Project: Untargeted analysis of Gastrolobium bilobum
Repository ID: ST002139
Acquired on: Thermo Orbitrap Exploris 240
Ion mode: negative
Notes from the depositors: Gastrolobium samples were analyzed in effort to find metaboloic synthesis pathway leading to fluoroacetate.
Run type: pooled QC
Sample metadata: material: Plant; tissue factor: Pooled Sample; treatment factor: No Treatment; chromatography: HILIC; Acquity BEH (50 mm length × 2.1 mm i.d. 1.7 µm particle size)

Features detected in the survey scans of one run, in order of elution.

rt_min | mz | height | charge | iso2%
2.10 | 448.0315 | 4.0e4 | - | -
2.10 | 234.8324 | 3.6e4 | - | -
2.10 | 138.8602 | 3.4e4 | - | -
2.11 | 213.0494 | 3.2e5 | - | -
2.11 | 347.0598 | 3.0e5 | - | -
2.11 | 359.1072 | 1.8e5 | - | -
2.11 | 136.8631 | 1.7e5 | - | -
2.11 | 281.0368 | 1.1e5 | - | -
2.11 | 225.0617 | 1.0e5 | - | -
2.11 | 399.9716 | 8.4e4 | - | -
2.11 | 331.9951 | 6.1e4 | - | -
2.11 | 192.0537 | 5.4e4 | - | -
2.11 | 297.0828 | 5.2e4 | - | -
2.11 | 118.0511 | 4.6e4 | - | -
2.11 | 207.0511 | 1.1e5 | - | -
2.11 | 217.9919 | 7.3e4 | - | -
2.11 | 365.0725 | 4.7e4 | - | -
2.11 | 414.0110 | 3.8e4 | - | -
2.12 | 134.8652 | 3.3e5 | - | -
2.12 | 172.0228 | 2.3e5 | - | -
2.12 | 318.0809 | 2.2e5 | - | -
2.12 | 332.9856 | 1.6e5 | - | -
2.12 | 305.0491 | 4.9e5 | 1 | -
2.12 | 311.0224 | 1.4e5 | - | -
2.12 | 236.0776 | 1.3e5 | - | -
2.12 | 327.0937 | 1.0e5 | - | -
2.12 | 119.0350 | 4.6e4 | - | -
2.12 | 91.0120 | 4.4e4 | - | -
2.12 | 357.1040 | 3.7e5 | 1 | -
2.12 | 243.0346 | 3.2e5 | - | -
2.12 | 173.0091 | 2.3e5 | - | -
2.12 | 355.0460 | 1.7e5 | - | -
2.12 | 421.0990 | 1.6e5 | - | -
2.12 | 389.0929 | 1.3e5 | - | -
2.12 | 441.0713 | 1.2e5 | - | -
2.12 | 193.0353 | 8.2e4 | - | -
2.12 | 71.0139 | 7.3e4 | - | -
2.13 | 209.0303 | 2.3e5 | - | -
2.13 | 301.9485 | 2.2e5 | - | -
2.13 | 317.0101 | 1.7e5 | - | -
2.13 | 341.0952 | 1.2e5 | - | -
2.13 | 111.0088 | 1.1e5 | - | -
2.13 | 238.0429 | 8.2e4 | - | -
2.13 | 333.0637 | 5.6e4 | - | -
2.13 | 103.0037 | 4.6e4 | - | -
2.13 | 438.1113 | 3.1e5 | - | -
2.13 | 89.0356 | 2.6e5 | - | -
2.13 | 101.0244 | 4.8e4 | - | -
2.14 | 115.0037 | 3.5e5 | - | -
2.14 | 129.0193 | 2.7e5 | - | -
2.14 | 113.0356 | 2.6e5 | - | -
2.14 | 72.9932 | 4.9e4 | - | -
2.14 | 227.0587 | 2.0e5 | - | -
2.14 | 439.1168 | 1.8e5 | - | -
2.14 | 397.0702 | 1.6e5 | - | -
2.14 | 363.0247 | 1.4e5 | - | -
2.14 | 165.0359 | 5.7e4 | - | -
2.14 | 192.0537 | 5.3e4 | - | -
2.14 | 345.0559 | 5.0e4 | - | -
2.14 | 230.9408 | 4.1e4 | - | -
2.15 | 271.9742 | 4.0e5 | 1 | -
2.15 | 353.0692 | 3.6e5 | - | -
2.15 | 473.1628 | 1.3e5 | - | -
2.15 | 177.0404 | 3.5e4 | - | -
2.15 | 345.0916 | 3.5e5 | - | -
2.15 | 267.0211 | 1.7e5 | - | -
2.15 | 413.0782 | 5.6e4 | - | -
2.16 | 347.0597 | 1.9e5 | - | -
2.16 | 230.9710 | 5.3e4 | - | -
2.16 | 91.0243 | 4.0e4 | - | -
2.16 | 289.0176 | 8.0e4 | - | -
2.16 | 142.9445 | 4.4e4 | - | -
2.16 | 448.0317 | 3.7e4 | - | -
2.16 | 315.0811 | 5.4e5 | - | -
2.16 | 132.8679 | 4.6e5 | - | -
2.16 | 338.1094 | 4.4e5 | - | -
2.16 | 128.0353 | 3.1e5 | - | -
2.16 | 180.9813 | 2.4e5 | - | -
2.16 | 360.0914 | 2.0e5 | 1 | -
2.16 | 286.9741 | 1.8e5 | - | -
2.16 | 355.0457 | 1.5e5 | - | -
2.16 | 300.0813 | 1.5e5 | - | -
2.16 | 227.9369 | 1.2e5 | - | -
2.16 | 302.0495 | 1.2e5 | - | -
2.16 | 382.0739 | 5.4e4 | - | -
2.17 | 214.0333 | 3.5e5 | - | -
2.17 | 337.0631 | 3.3e5 | - | -
2.17 | 236.0151 | 2.6e5 | - | -
2.17 | 237.0617 | 2.3e5 | - | -
2.17 | 102.0560 | 1.3e5 | - | -
2.17 | 230.9126 | 1.3e5 | - | -
2.17 | 174.0884 | 1.3e5 | - | -
2.17 | 232.9106 | 1.2e5 | - | -
2.17 | 359.0449 | 1.2e5 | - | -
2.17 | 273.9424 | 1.1e5 | - | -
2.17 | 431.0919 | 1.0e5 | - | -
2.17 | 245.9708 | 8.7e4 | - | -
2.17 | 231.9166 | 8.6e4 | - | -
2.17 | 322.0634 | 8.6e4 | - | -
2.17 | 168.0279 | 7.4e4 | - | -
2.17 | 331.9842 | 5.0e5 | - | -
2.17 | 242.0519 | 2.6e5 | - | -
2.17 | 299.9192 | 2.5e5 | 1 | -
2.17 | 311.1097 | 1.3e5 | - | -
2.17 | 290.9524 | 1.2e5 | - | -
2.17 | 170.0572 | 1.1e5 | - | -
2.17 | 344.9790 | 5.5e4 | - | -
2.17 | 229.0014 | 5.4e4 | - | -
2.17 | 313.9583 | 4.6e4 | - | -
2.18 | 217.0299 | 2.1e5 | - | -
2.18 | 191.0446 | 1.9e5 | - | -
2.18 | 293.0490 | 1.8e5 | - | -
2.18 | 180.9732 | 8.2e4 | - | -
2.18 | 134.0472 | 4.1e4 | - | -
2.18 | 68.9958 | 8.3e4 | - | -
2.18 | 273.9786 | 6.5e4 | - | -
2.19 | 383.0845 | 2.6e5 | - | -
2.19 | 201.0017 | 6.8e4 | - | -
2.19 | 98.9067 | 5.3e4 | - | -
2.19 | 461.1513 | 3.0e5 | - | -
2.19 | 217.9919 | 1.2e5 | - | -
2.19 | 269.0880 | 9.8e4 | - | -
2.19 | 332.0835 | 9.0e4 | - | -
2.19 | 227.0538 | 8.1e4 | - | -
2.19 | 395.0184 | 3.9e4 | - | -
2.20 | 533.1724 | 1.8e5 | - | -
2.20 | 171.0063 | 1.3e5 | - | -
2.20 | 227.0605 | 6.9e4 | - | -
2.20 | 455.1020 | 6.3e4 | - | -
2.20 | 404.1047 | 1.7e5 | - | -
2.20 | 401.1300 | 1.2e5 | - | -
2.20 | 418.1204 | 1.2e5 | - | -
2.20 | 377.0856 | 6.4e4 | - | -
2.20 | 379.0856 | 6.1e4 | - | -
2.20 | 547.1882 | 1.2e5 | - | -
2.20 | 254.0153 | 1.1e5 | - | -
2.20 | 305.0126 | 8.3e4 | - | -
2.20 | 292.0055 | 7.5e4 | - | -
2.20 | 469.1176 | 6.2e4 | - | -
2.20 | 355.1246 | 5.8e4 | - | -
2.20 | 384.0866 | 3.4e4 | - | -
2.21 | 420.0141 | 4.6e4 | - | -
2.21 | 267.9529 | 3.9e4 | - | -
2.21 | 218.0670 | 8.4e4 | - | -
2.21 | 352.0262 | 7.4e4 | - | -
2.21 | 418.0602 | 7.1e4 | - | -
2.21 | 219.0511 | 5.1e4 | - | -
2.22 | 454.1201 | 4.7e5 | 1 | -
2.22 | 525.1209 | 4.1e5 | 1 | -
2.22 | 158.0459 | 2.5e5 | - | -
2.22 | 396.0783 | 2.0e5 | - | -
2.22 | 202.0358 | 1.9e5 | - | -
2.22 | 547.1030 | 1.8e5 | - | -
2.22 | 476.1021 | 1.1e5 | - | -
2.22 | 227.9369 | 1.1e5 | - | -
2.22 | 273.9423 | 9.1e4 | - | -
2.22 | 356.9793 | 8.8e4 | - | -
2.22 | 361.9818 | 8.3e4 | - | -
2.22 | 398.0317 | 5.4e4 | - | -
2.22 | 347.0347 | 5.0e4 | - | -
2.22 | 402.9845 | 3.9e4 | - | -
2.22 | 317.0549 | 4.6e5 | - | -
2.22 | 243.0181 | 3.3e5 | - | -
2.23 | 535.1881 | 1.7e5 | - | -
2.23 | 406.1202 | 1.6e5 | - | -
2.23 | 102.9488 | 3.4e4 | - | -
2.23 | 389.1302 | 1.9e5 | - | -
2.23 | 146.9660 | 1.9e5 | - | -
2.23 | 327.0310 | 1.7e5 | - | -
2.23 | 379.1014 | 1.2e5 | - | -
2.23 | 343.1245 | 1.1e5 | - | -
2.23 | 226.9965 | 1.0e5 | - | -
2.23 | 248.9605 | 1.0e5 | - | -
2.23 | 258.9160 | 9.7e4 | - | -
2.23 | 406.1053 | 9.4e4 | - | -
2.23 | 197.9632 | 7.9e4 | - | -
2.23 | 394.8910 | 6.2e4 | - | -
2.23 | 457.1174 | 4.9e4 | - | -
2.24 | 326.9035 | 7.8e4 | - | -
2.24 | 222.9837 | 5.8e4 | - | -
2.24 | 129.9758 | 4.0e4 | - | -
2.24 | 290.9711 | 3.8e4 | - | -
2.24 | 403.0473 | 1.2e5 | - | -
2.24 | 191.0446 | 9.7e4 | - | -
2.24 | 236.0049 | 3.4e4 | - | -
2.24 | 335.0598 | 3.8e5 | - | -
2.24 | 91.0005 | 2.6e5 | - | -
2.24 | 306.0768 | 2.1e5 | - | -
2.24 | 459.1355 | 1.7e5 | - | -
2.24 | 387.0311 | 1.0e5 | - | -
2.24 | 191.0472 | 7.7e4 | - | -
2.24 | 481.1175 | 6.7e4 | - | -
2.24 | 352.0498 | 4.8e4 | - | -
2.24 | 423.0759 | 4.4e4 | - | -
2.24 | 377.0858 | 4.1e4 | - | -
2.25 | 365.0490 | 1.7e5 | - | -
2.25 | 248.9218 | 9.2e4 | - | -
2.25 | 187.1200 | 6.3e4 | - | -
2.25 | 355.1246 | 3.6e4 | - | -
2.26 | 401.1298 | 8.9e4 | - | -
2.26 | 232.9446 | 8.3e4 | - | -
2.26 | 193.0353 | 6.7e4 | - | -
2.26 | 311.0151 | 6.4e4 | - | -
2.26 | 325.0777 | 4.2e5 | - | -
2.26 | 90.9998 | 2.9e5 | - | -
2.26 | 284.9161 | 1.1e5 | - | -
2.26 | 305.8851 | 5.2e4 | - | -
2.26 | 141.9363 | 4.1e4 | - | -
2.27 | 434.8643 | 1.5e5 | - | -
2.27 | 198.9179 | 9.7e4 | - | -
2.27 | 363.8761 | 4.9e4 | - | -
2.27 | 207.0146 | 1.7e5 | - | -
2.27 | 317.0102 | 1.6e5 | - | -
2.27 | 360.0339 | 1.1e5 | - | -
2.27 | 532.8411 | 1.1e5 | - | -
2.27 | 200.9863 | 9.9e4 | - | -
2.27 | 307.0072 | 8.4e4 | - | -
2.27 | 209.0303 | 6.9e4 | - | -
2.27 | 423.0543 | 3.6e4 | - | -
2.27 | 132.0303 | 2.8e5 | - | -
2.27 | 260.9593 | 2.5e5 | - | -
2.27 | 196.8946 | 2.0e5 | - | -
2.27 | 135.0299 | 1.2e5 | - | -
2.27 | 230.0070 | 1.2e5 | - | -
2.27 | 446.8202 | 6.0e4 | - | -
2.27 | 243.8637 | 5.4e4 | - | -
2.27 | 428.8561 | 5.3e4 | - | -
2.27 | 150.9707 | 4.4e4 | - | -
2.28 | 142.9751 | 3.3e5 | - | -
2.28 | 510.8592 | 2.6e5 | - | -
2.28 | 488.8771 | 2.5e5 | - | -
2.28 | 196.9507 | 2.1e5 | - | -
2.28 | 294.9276 | 1.9e5 | - | -
2.28 | 335.8746 | 1.8e5 | - | -
2.28 | 78.9590 | 1.7e5 | - | -
2.28 | 387.0099 | 1.2e5 | - | -
2.28 | 289.8692 | 1.2e5 | - | -
2.28 | 608.8358 | 1.0e5 | - | -
2.28 | 387.8460 | 8.0e4 | - | -
2.28 | 238.8977 | 7.9e4 | - | -
2.28 | 234.7613 | 7.2e4 | - | -
2.28 | 178.9401 | 6.4e4 | - | -
2.28 | 586.8534 | 6.4e4 | - | -
2.28 | 182.9973 | 6.1e4 | - | -
2.28 | 98.9738 | 5.7e4 | - | -
2.28 | 170.9769 | 4.9e4 | - | -
2.28 | 239.0695 | 3.4e4 | - | -
2.28 | 263.0174 | 2.0e5 | - | -
2.28 | 232.7638 | 1.1e5 | - | -
2.28 | 155.8742 | 9.2e4 | - | -
2.28 | 158.9254 | 7.6e4 | - | -
2.28 | 619.8268 | 6.4e4 | - | -
2.28 | 668.8148 | 6.3e4 | - | -
2.28 | 230.7664 | 5.7e4 | - | -
2.28 | 283.9030 | 5.7e4 | - | -
2.28 | 460.9467 | 5.6e4 | - | -
2.28 | 706.8126 | 5.5e4 | - | -
2.28 | 647.7871 | 5.3e4 | - | -
2.28 | 586.8065 | 5.2e4 | - | -
2.28 | 88.9880 | 4.8e4 | - | -
2.28 | 328.9679 | 4.8e4 | - | -
2.28 | 224.8034 | 4.7e4 | - | -
2.28 | 587.8062 | 4.1e4 | - | -
2.28 | 226.8012 | 3.4e4 | - | -
2.29 | 444.8195 | 1.5e5 | - | -
2.29 | 335.0388 | 8.0e4 | - | -
2.29 | 635.7955 | 4.7e4 | - | -
2.29 | 235.9030 | 4.7e4 | - | -
2.29 | 254.9134 | 4.2e4 | - | -
2.29 | 728.7937 | 4.2e4 | - | -
2.29 | 679.8068 | 3.9e4 | - | -
2.29 | 245.0068 | 3.6e4 | - | -
2.29 | 542.7964 | 8.0e4 | - | -
2.29 | 646.7861 | 7.7e4 | - | -
2.29 | 695.7756 | 6.2e4 | - | -
2.29 | 91.0114 | 5.0e4 | - | -
2.29 | 267.9529 | 4.2e4 | - | -
2.30 | 210.9624 | 4.1e5 | - | -
2.30 | 216.9284 | 3.3e5 | - | -
2.30 | 159.9652 | 1.9e5 | - | -
2.30 | 630.8174 | 1.0e5 | - | -
2.30 | 134.0472 | 4.8e4 | - | -
2.30 | 330.8798 | 4.1e4 | - | -
2.30 | 390.8705 | 2.1e5 | 1 | -
2.30 | 336.8874 | 1.5e5 | - | -
2.30 | 196.9761 | 1.3e5 | - | -
2.30 | 346.8427 | 8.5e4 | - | -
2.30 | 78.9591 | 5.9e4 | - | -
2.30 | 548.8115 | 4.6e4 | - | -
2.30 | 662.7551 | 4.6e4 | - | -
2.30 | 296.8715 | 4.4e4 | - | -
2.30 | 404.8746 | 4.2e4 | - | -
2.31 | 466.8014 | 8.0e4 | - | -
2.31 | 316.8531 | 5.2e4 | - | -
2.31 | 119.0350 | 4.4e4 | - | -
2.31 | 227.9368 | 1.3e5 | - | -
2.31 | 294.8712 | 8.4e4 | - | -
2.31 | 456.8459 | 4.8e4 | - | -
2.31 | 325.0777 | 3.1e5 | - | -
2.31 | 164.9570 | 1.9e5 | - | -
2.31 | 230.9126 | 1.3e5 | - | -
2.31 | 333.0597 | 1.1e5 | - | -
2.31 | 284.9160 | 1.1e5 | - | -
2.31 | 273.9423 | 9.6e4 | - | -
2.31 | 299.9192 | 7.2e4 | - | -
2.31 | 252.9731 | 5.7e4 | - | -
2.31 | 186.9342 | 4.8e4 | - | -
2.32 | 362.8754 | 2.7e5 | 1 | 9
2.32 | 111.0087 | 7.6e4 | - | -
2.32 | 232.9105 | 7.5e4 | - | -
2.32 | 232.9444 | 7.3e4 | - | -
2.32 | 231.9165 | 6.1e4 | - | -
2.32 | 357.1038 | 8.1e4 | - | -
2.32 | 242.8999 | 3.4e4 | - | -
2.33 | 93.0079 | 3.7e5 | - | -
2.33 | 305.0490 | 2.8e5 | - | -
2.33 | 355.0458 | 8.0e4 | - | -
2.33 | 248.9218 | 7.8e4 | - | -
2.33 | 264.8818 | 6.1e4 | - | -
2.33 | 157.8719 | 4.9e4 | - | -
2.33 | 126.9050 | 3.9e4 | - | -
2.33 | 360.8811 | 3.5e4 | - | -
2.33 | 154.0622 | 7.4e4 | - | -
2.33 | 311.0151 | 4.3e4 | - | -
2.33 | 375.0521 | 3.5e5 | 1 | -
2.33 | 391.0403 | 9.0e4 | - | -
2.33 | 290.9523 | 7.2e4 | - | -
2.33 | 133.0209 | 5.8e4 | - | -
2.34 | 271.0813 | 2.7e5 | - | -
2.34 | 293.0633 | 1.4e5 | - | -
2.34 | 163.0612 | 1.2e5 | - | -
2.34 | 445.1931 | 1.1e5 | - | -
2.34 | 369.0583 | 6.9e4 | - | -
2.34 | 361.0509 | 6.3e4 | - | -
2.34 | 179.0561 | 4.7e5 | - | -
2.34 | 241.0919 | 3.0e5 | - | -
2.34 | 209.0667 | 2.7e5 | - | -
2.34 | 131.0826 | 2.7e5 | - | -
2.34 | 149.0455 | 2.3e5 | - | -
2.34 | 347.2160 | 1.5e5 | - | -
2.34 | 259.0435 | 1.1e5 | - | -
2.34 | 105.0193 | 8.7e4 | - | -
2.34 | 319.0347 | 7.6e4 | - | -
2.34 | 321.0349 | 7.0e4 | - | -
2.34 | 393.2217 | 6.9e4 | - | -
2.34 | 309.0796 | 6.5e4 | - | -
2.34 | 170.0572 | 5.7e4 | - | -
2.34 | 174.1014 | 4.7e4 | - | -
2.34 | 182.9992 | 4.6e4 | - | -
2.34 | 365.1679 | 3.5e4 | - | -
2.34 | 219.1100 | 4.8e4 | - | -
2.34 | 405.1022 | 4.5e4 | - | -
2.34 | 99.0088 | 3.9e4 | - | -
2.34 | 327.0015 | 3.7e4 | - | -
2.35 | 288.9546 | 1.0e5 | - | -
2.35 | 68.9959 | 6.1e4 | - | -
2.35 | 275.0295 | 5.2e4 | - | -
2.35 | 389.0223 | 3.9e4 | - | -
2.35 | 254.0518 | 1.6e5 | - | -
2.35 | 276.0337 | 1.3e5 | - | -
2.35 | 226.9964 | 5.5e4 | - | -
2.35 | 344.8252 | 4.7e4 | - | -
2.36 | 266.8822 | 1.0e5 | - | -
2.36 | 311.1688 | 4.3e4 | - | -
2.36 | 199.0070 | 3.5e4 | - | -
2.36 | 318.8536 | 3.4e4 | - | -
2.36 | 260.9163 | 1.2e5 | - | -
2.36 | 348.8207 | 6.9e4 | - | -
2.36 | 93.0206 | 1.2e5 | - | -
2.36 | 209.9190 | 1.1e5 | - | -
2.36 | 130.9397 | 9.6e4 | - | -
2.36 | 100.9049 | 6.6e4 | - | -
2.36 | 142.8966 | 5.7e4 | - | -
2.36 | 235.9261 | 5.5e4 | - | -
2.36 | 296.8715 | 4.1e4 | - | -
2.36 | 226.9093 | 3.8e4 | - | -
2.37 | 340.8597 | 3.9e5 | 1 | 87
2.37 | 120.0316 | 1.7e5 | - | -
2.37 | 198.8948 | 1.4e5 | - | -
2.37 | 344.8508 | 1.0e5 | - | -
2.37 | 408.8465 | 8.8e4 | - | -
2.37 | 150.9345 | 8.3e4 | - | -
2.37 | 488.7887 | 8.3e4 | - | -
2.37 | 346.8253 | 7.4e4 | - | -
2.37 | 150.9164 | 7.0e4 | - | -
2.37 | 490.7851 | 6.7e4 | - | -
2.37 | 410.8425 | 6.4e4 | - | -
2.37 | 262.9118 | 6.0e4 | - | -
2.37 | 292.9814 | 5.0e4 | - | -
2.37 | 357.8497 | 5.0e4 | - | -
2.37 | 336.8645 | 4.3e4 | - | -
2.37 | 241.0120 | 4.1e4 | - | -
2.37 | 486.7901 | 3.6e4 | - | -
2.37 | 390.8417 | 3.6e4 | - | -
2.37 | 148.9390 | 1.9e5 | - | -
2.37 | 102.9335 | 1.9e5 | - | -
2.37 | 338.8592 | 1.5e5 | - | -
2.37 | 196.9219 | 6.8e4 | - | -
2.37 | 211.9145 | 4.8e4 | - | -
2.37 | 492.7819 | 4.7e4 | - | -
